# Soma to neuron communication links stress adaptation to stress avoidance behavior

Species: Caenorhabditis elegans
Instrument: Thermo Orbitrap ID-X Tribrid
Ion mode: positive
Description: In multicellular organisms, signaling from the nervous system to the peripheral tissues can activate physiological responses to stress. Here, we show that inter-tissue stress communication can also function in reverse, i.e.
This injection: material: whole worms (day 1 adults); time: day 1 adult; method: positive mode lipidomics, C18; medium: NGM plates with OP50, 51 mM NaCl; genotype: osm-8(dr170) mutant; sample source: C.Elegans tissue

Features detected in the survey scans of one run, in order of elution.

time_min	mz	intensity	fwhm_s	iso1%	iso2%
2.45	513.809	4.3e5	6	45	-
2.45	674.402	2.5e5	15	42	-
2.45	366.321	2.2e5	21	-	-
2.45	655.900	2.2e5	38	-	-
2.45	1026.610	1.9e5	9	-	-
2.45	466.301	1.6e5	88	-	-
2.45	308.207	1.2e5	103	-	-
2.45	437.257	9.1e4	23	-	-
2.47	337.274	2.9e5	79	-	-
2.47	349.295	2.9e5	15	-	-
2.47	500.275	2.7e5	6	-	-
2.47	414.321	1.9e5	27	-	-
2.47	272.295	1.8e5	11	-	-
2.47	456.368	1.3e5	157	-	-
2.47	581.379	1.3e5	6	-	-
2.47	414.285	1.2e5	67	-	-
2.47	472.363	1.0e5	36	-	-
2.47	412.378	9.9e4	36	-	-
2.47	480.317	9.8e4	44	-	-
2.47	387.199	9.6e4	17	-	-
2.47	442.279	9.6e4	18	-	-
2.47	324.202	9.4e4	96	-	-
2.47	568.333	9.3e4	17	-	-
2.47	566.343	9.2e4	12	-	-
2.47	371.277	9.0e4	20	-	-
2.50	296.258	4.4e5	14	21	-
2.50	542.321	2.3e5	9	-	-
2.50	322.295	2.2e5	15	-	-
2.50	350.326	2.0e5	17	-	-
2.50	504.317	1.4e5	32	-	-
2.50	518.332	1.3e5	81	-	-
2.50	739.971	1.1e5	26	-	-
2.50	394.352	9.5e4	21	-	-
2.50	372.202	8.8e4	75	-	-
2.53	305.268	6.9e5	17	21	-
2.53	440.277	4.9e5	8	-	-
2.53	258.221	4.8e5	12	19	-
2.53	327.250	2.0e5	15	-	-
2.53	367.173	1.4e5	138	-	-
2.53	261.242	1.2e5	29	-	-
2.53	434.311	1.2e5	58	-	-
2.53	604.359	1.0e5	20	-	-
2.53	508.312	1.0e5	29	-	-
2.53	391.252	9.5e4	29	-	-
2.53	331.175	9.4e4	52	-	-
2.55	580.360	3.2e5	15	37	-
2.55	668.392	1.9e5	18	-	-
2.55	480.280	1.7e5	90	-	-
2.55	680.412	1.0e5	8	-	-
2.58	502.274	3.0e5	12	-	-
2.58	842.453	2.2e5	8	-	-
2.58	364.197	1.9e5	103	-	-
2.58	278.160	1.3e5	141	-	-
2.58	365.305	1.2e5	106	-	-
2.58	1040.442	1.2e5	6	-	-
2.58	678.478	1.2e5	8	-	-
2.58	336.238	1.1e5	81	-	-
2.58	756.444	9.7e4	14	-	-
2.58	291.232	9.3e4	58	-	-
2.58	273.185	9.2e4	6	-	-
2.58	424.378	9.2e4	52	-	-
2.60	622.370	3.3e5	8	36	-
2.60	432.295	3.3e5	61	22	-
2.60	372.347	3.1e5	12	-	-
2.60	655.398	2.4e5	26	-	-
2.60	326.378	2.3e5	9	-	-
2.60	556.442	1.9e5	29	-	-
2.60	600.468	1.5e5	24	-	-
2.60	354.337	1.3e5	33	-	-
2.60	520.817	8.8e4	8	-	-
2.63	634.452	1.8e5	12	-	-
2.63	502.337	1.1e5	116	-	-
2.63	552.338	9.0e4	32	-	-
2.63	409.331	8.8e4	20	-	-
2.63	472.290	8.8e4	33	-	-
2.65	412.342	5.8e5	9	27	-
2.65	590.426	2.2e5	14	-	-
2.65	258.279	1.6e5	9	-	-
2.65	424.254	1.4e5	84	-	-
2.65	718.428	1.2e5	11	-	-
2.68	618.376	6.5e5	23	31	-
2.68	284.331	1.6e5	8	-	-
2.68	403.232	1.5e5	41	-	-
2.68	443.225	1.4e5	117	-	-
2.68	708.424	1.1e5	14	-	-
2.70	506.286	3.4e5	6	37	-
2.70	636.386	1.4e5	8	-	-
2.70	314.196	1.3e5	84	-	-
2.70	460.327	1.2e5	61	-	-
2.70	538.323	9.8e4	29	-	-
2.70	502.301	9.1e4	14	-	-
2.73	445.636	3.6e5	14	87	-
2.73	306.240	2.7e5	11	-	-
2.73	570.825	2.4e5	9	-	-
2.73	546.400	2.4e5	15	-	-
2.73	564.295	2.3e5	11	-	-
2.73	592.327	2.2e5	8	-	-
2.73	1334.893	1.9e5	14	81	-
2.73	267.120	1.1e5	50	-	-
2.73	820.460	1.1e5	15	-	-
2.75	1165.746	7.7e5	15	-	-
2.75	662.402	4.9e5	12	38	-
2.75	389.254	2.3e5	14	59	-
2.75	512.415	2.3e5	26	-	-
2.75	502.374	2.2e5	20	-	-
2.75	515.384	1.9e5	8	50	-
2.75	700.418	1.7e5	14	-	-
2.75	532.311	1.6e5	64	-	-
2.75	407.247	1.3e5	61	-	-
2.75	346.274	1.1e5	9	-	-
2.75	449.294	1.1e5	76	-	-
2.75	518.296	1.1e5	85	-	-
2.75	427.230	1.0e5	119	-	-
2.75	450.233	9.4e4	64	-	-
2.78	325.274	3.7e5	9	-	-
2.78	488.274	1.5e5	11	-	-
2.78	471.220	9.4e4	116	-	-
2.78	350.254	8.7e4	58	-	-
2.80	430.352	1.1e5	76	-	-
2.80	908.620	1.0e5	6	-	-
2.80	520.348	9.9e4	12	-	-
2.83	504.308	8.5e5	6	33	-
2.83	424.363	2.9e5	26	-	-
2.83	594.376	2.6e5	12	46	-
2.83	645.396	2.0e5	26	-	-
2.83	458.347	2.0e5	17	-	-
2.83	764.433	1.5e5	12	-	-
2.83	714.433	1.2e5	12	-	-
2.83	492.316	1.0e5	44	-	-
2.83	274.201	9.1e4	59	-	-
2.85	530.321	6.3e5	9	29	-
2.85	468.389	2.7e5	26	30	-
2.85	538.312	2.1e5	6	-	-
2.85	363.310	1.5e5	29	-	-
2.85	660.386	1.4e5	27	-	-
2.85	410.275	1.1e5	59	-	-
2.85	327.289	1.1e5	14	-	-
2.85	366.212	9.4e4	9	-	-
2.88	786.503	4.7e5	11	46	28
2.88	592.360	3.3e5	15	42	-
2.88	368.228	1.4e5	65	-	-
2.88	297.279	1.0e5	41	-	-
2.88	568.335	8.9e4	6	-	-
2.88	293.211	8.8e4	9	-	-
2.90	400.342	4.0e5	11	27	-
2.90	307.263	3.2e5	33	25	-
2.90	450.270	2.3e5	61	-	-
2.90	441.300	2.0e5	21	-	-
2.90	393.755	1.7e5	11	-	-
2.90	534.327	1.6e5	85	-	-
2.90	550.322	1.4e5	324	-	-
2.90	336.311	1.2e5	21	-	-
2.90	528.404	1.2e5	21	-	-
2.90	786.455	1.1e5	14	-	-
2.90	299.258	1.1e5	43	-	-
2.90	600.335	8.8e4	15	-	-
2.93	380.337	1.9e5	27	-	-
2.93	610.370	1.8e5	12	-	-
2.93	272.258	1.7e5	9	-	-
2.93	571.326	1.6e5	18	-	-
2.93	442.352	1.2e5	64	-	-
2.93	407.352	1.0e5	30	-	-
2.93	393.231	1.0e5	134	-	-
2.93	624.387	1.0e5	9	-	-
2.93	702.535	9.3e4	24	-	-
2.93	386.217	9.2e4	79	-	-
2.93	744.444	8.8e4	9	-	-
2.96	309.279	6.3e5	30	26	-
2.96	694.429	2.7e5	12	53	-
2.96	322.274	2.6e5	12	-	-
2.96	506.332	1.6e5	62	-	-
2.96	499.251	1.3e5	113	-	-
2.96	486.358	1.0e5	23	-	-
2.96	472.290	9.7e4	9	-	-
2.98	636.387	6.8e5	8	37	-
2.98	644.392	5.4e5	24	-	-
2.98	492.280	2.1e5	379	-	-
2.98	386.326	1.5e5	32	-	-
2.98	364.342	1.4e5	24	-	-
2.98	458.311	1.1e5	65	-	-
2.98	470.384	1.0e5	56	-	-
2.98	708.444	9.1e4	8	-	-
3.01	492.324	4.6e5	8	-	-
3.01	475.297	2.2e5	6	-	-
3.01	423.220	2.2e5	15	-	-
3.01	710.423	2.1e5	12	-	-
3.01	502.274	1.7e5	8	-	-
3.01	341.266	1.2e5	23	-	-
3.01	440.373	1.1e5	70	-	-
3.03	732.444	2.5e5	11	28	-
3.03	632.877	1.7e5	5	-	-
3.03	692.413	1.7e5	21	-	-
3.03	432.332	1.1e5	11	-	-
3.03	458.384	1.0e5	62	-	-
3.03	536.343	1.0e5	67	-	-
3.06	615.346	6.0e5	18	36	-
3.06	557.293	4.2e5	15	40	-
3.06	319.284	3.7e5	21	-	-
3.06	332.207	3.6e5	64	-	-
3.06	579.275	2.6e5	20	42	-
